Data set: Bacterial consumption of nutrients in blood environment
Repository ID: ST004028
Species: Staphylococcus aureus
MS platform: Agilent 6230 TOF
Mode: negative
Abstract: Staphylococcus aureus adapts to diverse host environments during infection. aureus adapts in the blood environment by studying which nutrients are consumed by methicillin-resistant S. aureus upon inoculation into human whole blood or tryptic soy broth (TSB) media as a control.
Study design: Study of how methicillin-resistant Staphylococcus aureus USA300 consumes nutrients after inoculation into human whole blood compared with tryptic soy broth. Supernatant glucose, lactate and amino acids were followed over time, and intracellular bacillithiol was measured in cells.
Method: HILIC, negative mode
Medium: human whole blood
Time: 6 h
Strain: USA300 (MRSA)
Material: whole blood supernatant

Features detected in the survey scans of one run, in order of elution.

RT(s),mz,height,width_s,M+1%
205,160.969,1.3e4,40,-
205,156.923,8.8e3,90,-
205,175.032,8.7e3,5,-
205,380.254,8.7e3,10,-
205,161.002,7.3e3,29,-
205,148.026,6.0e3,86,-
206,111.866,9.7e3,4,-
206,259.814,7.3e3,53,-
206,224.511,7.1e3,10,-
207,823.551,9.9e3,16,56
207,251.070,7.2e3,15,-
207,224.043,5.9e3,6,-
208,137.891,2.4e4,75,-
208,498.304,2.4e4,77,28
208,133.944,2.1e4,27,-
208,173.045,1.4e4,30,-
208,738.455,1.1e4,58,-
208,174.949,9.7e3,14,-
208,257.818,9.5e3,61,-
208,72.943,7.1e3,73,-
208,379.152,6.9e3,7,-
209,167.835,1.2e4,80,-
209,175.040,8.4e3,22,-
209,452.804,6.3e3,35,-
210,217.030,1.6e4,67,-
210,239.034,1.1e4,18,-
210,70.946,1.1e4,65,-
210,431.127,8.1e3,63,-
211,130.955,2.8e4,86,-
211,235.961,2.0e4,18,-
211,250.058,1.0e4,21,-
211,268.901,9.1e3,63,-
211,399.942,6.0e3,18,-
212,311.053,1.3e4,13,-
212,275.070,9.5e3,9,-
212,238.951,8.5e3,5,-
212,229.109,6.7e3,21,-
212,295.115,6.0e3,7,-
213,571.496,3.1e4,69,38
213,311.048,1.5e4,7,-
213,369.118,8.1e3,26,-
213,161.041,7.9e3,109,-
213,383.144,7.3e3,41,-
213,699.113,7.0e3,14,-
213,271.069,6.4e3,25,-
213,313.051,6.0e3,4,-
214,736.456,2.6e4,56,-
214,282.981,1.2e4,5,-
214,439.239,1.2e4,53,-
214,214.006,1.1e4,18,-
214,721.094,1.1e4,15,-
214,284.970,7.3e3,30,-
214,466.258,6.4e3,55,-
214,679.392,5.9e3,43,-
215,157.978,1.2e4,46,-
215,235.091,1.2e4,34,-
215,183.025,8.2e3,6,-
215,310.000,7.5e3,8,-
215,841.053,7.0e3,15,-
216,601.137,3.5e4,14,27
216,659.095,1.2e4,17,-
216,566.158,9.9e3,14,-
216,201.048,9.4e3,12,-
216,149.013,8.5e3,11,-
216,764.480,8.2e3,37,-
217,549.166,3.4e4,15,29
217,195.036,9.4e3,10,-
217,607.125,7.1e3,16,-
217,599.096,7.1e3,16,-
217,819.071,6.9e3,9,-
217,284.044,6.0e3,13,-
218,597.098,1.1e4,15,-
218,174.963,9.8e3,15,-
218,171.831,9.4e3,72,-
218,138.886,9.3e3,43,-
218,617.153,9.0e3,18,-
219,198.069,7.3e3,44,-
219,779.051,6.6e3,17,-
219,578.382,6.4e3,41,-
220,221.901,1.4e4,62,-
220,230.009,1.4e4,34,-
220,299.150,9.6e3,33,-
221,309.993,8.7e3,33,-
221,699.475,6.6e3,65,-
221,343.886,6.1e3,34,-
222,171.055,2.5e4,71,-
222,239.037,8.0e3,11,-
222,187.011,6.2e3,11,-
223,762.472,3.5e4,39,61
223,173.047,1.3e4,16,-
223,396.145,9.3e3,44,-
223,551.364,8.5e3,79,46
223,514.890,6.3e3,138,-
224,235.957,2.8e4,24,-
224,242.048,2.0e4,62,-
224,169.833,1.5e4,86,-
224,573.495,1.2e4,59,-
224,524.326,1.1e4,66,-
224,218.963,9.5e3,23,-
224,195.041,9.3e3,6,-
224,97.966,7.4e3,55,-
225,598.515,3.4e4,65,-
225,599.522,2.5e4,64,33
225,282.986,1.0e4,16,-
225,369.121,1.0e4,12,-
225,332.848,6.0e3,12,-
226,737.454,2.2e4,59,-
226,170.832,1.6e4,56,-
226,255.821,7.7e3,44,-
227,219.958,3.3e4,86,-
227,172.833,1.4e4,75,-
227,626.546,1.2e4,51,59
227,174.834,8.3e3,85,-
227,162.975,7.3e3,9,-
228,1021.620,1.0e4,7,-
228,168.835,9.7e3,61,-
229,248.042,7.6e3,18,-
230,378.917,1.1e4,110,-
230,254.923,1.0e4,5,-
230,173.041,9.8e3,8,-
230,224.514,6.2e3,11,-
230,374.880,6.2e3,4,-
231,103.001,1.1e4,106,-
231,164.835,6.1e3,82,-
232,301.070,1.1e4,42,-
232,94.924,1.1e4,111,-
233,336.899,9.7e3,6,-
233,286.930,6.6e3,9,-
234,116.929,3.3e4,67,-
234,92.927,1.8e4,108,-
234,840.533,1.5e4,31,-
234,215.919,1.1e4,57,-
234,220.958,1.1e4,58,-
234,267.116,1.0e4,27,-
234,379.086,9.8e3,18,-
234,387.114,8.9e3,21,-
234,270.919,8.6e3,9,-
234,193.938,7.6e3,66,-
234,390.860,7.4e3,12,-
234,175.046,6.8e3,20,-
235,379.151,6.9e3,19,-
236,241.940,2.8e4,41,-
237,372.899,2.0e4,35,-
237,296.893,1.6e4,41,-
237,197.992,1.2e4,7,-
237,301.074,9.9e3,8,-
237,172.048,8.8e3,65,-
237,277.905,7.7e3,39,-
237,902.524,7.4e3,34,-
237,393.168,6.0e3,8,-
238,216.923,2.8e4,102,-
238,321.914,1.7e4,40,-
238,240.938,1.2e4,25,-
238,420.130,9.0e3,21,-
238,362.942,8.0e3,52,-
238,525.229,7.2e3,18,-
239,301.925,2.4e4,52,23
239,238.923,1.8e4,28,-
239,278.902,1.4e4,66,-
239,842.541,1.3e4,36,-
239,378.917,1.1e4,172,-
239,244.011,1.1e4,8,-
239,204.977,1.0e4,17,-
239,356.894,1.0e4,11,-
239,841.537,8.5e3,31,-
239,1037.994,8.4e3,5,-
239,118.926,6.7e3,41,-
240,370.903,2.2e4,16,-
240,235.961,2.2e4,28,-
240,255.030,2.0e4,13,-
240,160.841,1.8e4,73,-
240,352.907,1.3e4,15,27
240,173.044,1.0e4,12,-
240,814.515,7.9e3,28,51
240,351.057,7.2e3,34,-
241,133.941,1.5e4,14,-
241,320.916,1.0e4,39,-
241,318.919,8.9e3,34,-
241,391.187,8.4e3,8,-
241,223.899,5.9e3,55,-
242,336.919,1.2e4,8,-
242,1021.590,1.1e4,7,-
242,356.890,1.0e4,8,-
242,220.951,9.8e3,11,-
242,296.977,7.8e3,64,-
242,390.871,7.2e3,39,-
242,183.019,6.6e3,11,-
242,193.026,6.2e3,21,-
243,328.185,1.4e4,72,-
243,282.995,1.3e4,12,-
243,148.969,9.9e3,26,-
243,374.881,7.1e3,19,-
244,162.838,1.7e4,70,-
244,195.934,1.1e4,46,-
244,174.967,9.6e3,18,-
244,874.494,7.3e3,33,62
244,825.548,6.1e3,30,-
244,1096.460,6.0e3,14,-
245,293.910,2.1e4,37,-
245,223.949,1.6e4,88,-
245,245.029,6.4e3,5,-
246,541.136,1.5e4,15,-
246,843.547,1.2e4,37,-
246,503.155,6.5e3,16,-
246,286.936,6.0e3,7,-
247,878.532,1.7e4,33,56
247,607.128,7.3e3,14,-
247,597.102,7.0e3,16,-
247,219.050,6.0e3,16,-
248,549.166,2.7e4,15,30
248,236.923,1.1e4,20,-
248,617.154,9.7e3,15,-
248,356.892,9.1e3,5,-
248,215.874,7.0e3,64,-
249,278.113,1.5e4,47,-
250,291.923,1.3e4,15,-
250,884.518,1.3e4,34,61
250,936.493,7.6e3,33,-
250,801.555,6.5e3,58,-
251,818.537,2.9e4,34,-
251,256.929,1.7e4,10,-
251,275.938,1.5e4,15,-
251,844.552,9.5e3,47,-
251,270.942,8.1e3,6,-
251,201.043,5.9e3,10,-
252,854.581,1.0e4,12,-
252,248.040,8.3e3,38,-
252,202.098,7.3e3,11,-
253,244.011,3.4e4,15,-
253,258.916,1.4e4,70,-
253,164.956,1.4e4,93,-
254,246.007,3.4e4,12,-
254,850.556,2.1e4,35,58
254,198.925,1.4e4,45,-
254,135.025,8.9e3,42,-
254,876.511,7.1e3,17,-
254,379.157,6.3e3,25,-
254,356.136,6.2e3,26,-
254,207.008,6.0e3,9,-
255,633.324,2.2e4,40,-
255,224.047,1.3e4,39,-
255,133.921,9.8e3,23,-
255,201.049,6.0e3,8,-
256,204.974,1.2e4,26,-
256,216.026,8.4e3,41,-
256,90.127,8.0e3,5,-
257,291.933,1.6e4,8,-
257,920.554,7.3e3,32,51
257,224.506,6.4e3,10,-
258,852.569,2.1e4,37,51
258,270.948,1.2e4,8,-
258,824.544,1.1e4,31,-
258,918.540,8.0e3,30,55
258,245.026,8.0e3,16,-
258,280.107,7.6e3,35,-
258,880.549,7.3e3,38,-
258,375.187,6.7e3,7,-
259,148.968,1.3e4,64,-
259,240.934,9.4e3,8,-
259,1038.012,7.5e3,6,-
259,912.514,7.0e3,37,-
259,362.945,6.9e3,14,-
259,374.892,6.0e3,11,-
260,1022.501,1.1e4,10,-
260,356.904,9.8e3,19,-
260,634.328,7.9e3,40,-
260,1023.480,6.9e3,5,-
260,375.184,6.2e3,20,-
261,364.164,2.1e4,37,-
261,283.003,1.6e4,16,-
261,242.043,1.2e4,17,-
261,299.924,6.4e3,51,-
262,222.050,2.9e4,60,-
262,129.016,7.0e3,7,-
262,963.529,6.5e3,33,-
262,260.910,6.4e3,70,-
263,348.167,1.5e4,43,-
263,1022.492,1.1e4,43,-
263,391.183,9.7e3,24,-
263,952.505,8.4e3,33,54
263,216.023,8.2e3,26,-
263,525.230,6.4e3,12,-
264,894.546,2.7e4,32,52
264,279.078,1.0e4,12,-
264,202.101,1.0e4,13,-
264,366.158,8.0e3,43,-
264,259.042,7.5e3,46,-
264,426.175,7.3e3,19,-
264,946.515,7.1e3,38,-
264,219.008,6.9e3,11,-
264,369.097,6.1e3,8,-
265,89.024,2.4e4,81,-
265,819.543,1.7e4,44,71
265,138.018,1.2e4,140,-
265,886.528,1.2e4,42,-
265,245.030,9.9e3,12,-
265,189.003,8.2e3,13,-
265,405.225,6.8e3,6,-
265,845.559,6.2e3,48,67
266,158.990,2.5e4,150,-
266,962.528,1.1e4,34,-
267,293.933,1.5e4,10,-
267,240.938,7.9e3,31,-
268,514.323,3.0e4,10,32
268,132.012,1.6e4,8,-
268,800.542,1.2e4,31,-
268,217.025,1.1e4,25,-
268,162.962,7.5e3,31,-
269,565.320,9.9e3,10,-
269,887.533,8.7e3,37,62
269,503.154,6.5e3,22,-
269,226.044,6.0e3,14,-
270,198.926,1.2e4,11,-
270,358.195,8.0e3,26,-
270,1037.999,7.9e3,12,-
270,172.946,6.4e3,11,-
271,256.943,1.4e4,16,-
271,243.033,1.0e4,19,-
271,855.580,1.0e4,47,-
271,327.181,8.7e3,17,-
271,192.036,7.7e3,30,-
271,897.563,7.2e3,35,-
271,964.540,6.7e3,37,-
272,264.937,1.4e4,79,-
272,257.047,7.5e3,29,-
272,442.183,7.4e3,22,-
272,954.512,7.4e3,41,-
273,162.957,6.8e3,28,-
273,996.488,6.1e3,36,-
274,159.064,1.3e4,68,-
274,187.008,1.1e4,71,-
275,300.065,2.3e4,63,-
275,289.945,1.1e4,15,-
275,99.970,1.0e4,73,-
275,243.035,9.3e3,47,-
275,278.909,8.3e3,24,-
275,316.941,6.8e3,19,-
276,276.923,2.4e4,6,-
276,938.531,1.6e4,34,62
276,147.972,9.1e3,74,-
276,1006.518,7.6e3,36,-
276,101.967,6.6e3,70,-
277,860.517,1.6e4,38,53
277,231.988,9.0e3,14,-
277,302.068,7.9e3,18,-
277,922.544,6.8e3,36,-
277,380.085,6.4e3,12,-
278,794.532,2.0e4,38,45
278,793.533,2.0e4,37,-
278,229.997,1.6e4,21,-
278,160.960,1.4e4,45,-
278,1116.457,1.1e4,9,55
278,133.938,9.0e3,10,-
278,219.007,6.5e3,11,-
279,854.567,1.8e4,42,-
279,294.923,1.7e4,7,-
279,928.506,1.2e4,34,52
279,426.184,1.1e4,28,-
279,1138.440,6.2e3,14,70
280,129.975,2.1e4,40,-
280,871.550,2.0e4,35,48
280,1094.476,1.2e4,9,57
280,259.044,7.5e3,18,-
281,311.038,3.1e4,14,-
281,186.003,1.4e4,66,-
281,224.043,1.1e4,8,-
281,189.002,6.8e3,8,-
282,111.865,1.2e4,14,-
283,198.928,1.3e4,12,-
283,1035.803,9.7e3,11,-
283,1038.001,9.4e3,30,-
283,338.920,6.6e3,32,-
284,267.009,1.4e4,15,-
284,318.115,1.4e4,39,-
284,252.016,1.4e4,63,-
284,306.918,6.1e3,34,-
285,119.946,3.4e4,86,-
285,360.987,1.8e4,49,-
285,104.954,1.1e4,79,-
285,120.037,9.2e3,73,-
285,172.948,7.7e3,19,-
285,327.165,6.7e3,11,-
286,336.927,2.7e4,61,24
286,297.018,1.4e4,12,-
286,270.053,1.3e4,57,-
286,216.026,7.5e3,26,-
286,251.091,6.5e3,9,-
287,350.925,2.0e4,42,-
287,334.932,2.0e4,30,-
287,124.976,1.1e4,11,-
287,369.083,6.2e3,9,-
288,102.957,3.5e4,78,-
288,254.961,3.0e4,40,-
288,276.931,2.3e4,6,-
288,279.073,1.6e4,39,-
288,206.960,1.5e4,47,-
288,242.034,1.1e4,10,-
288,356.916,1.0e4,10,-
288,90.127,9.4e3,14,-
288,286.028,6.8e3,9,-
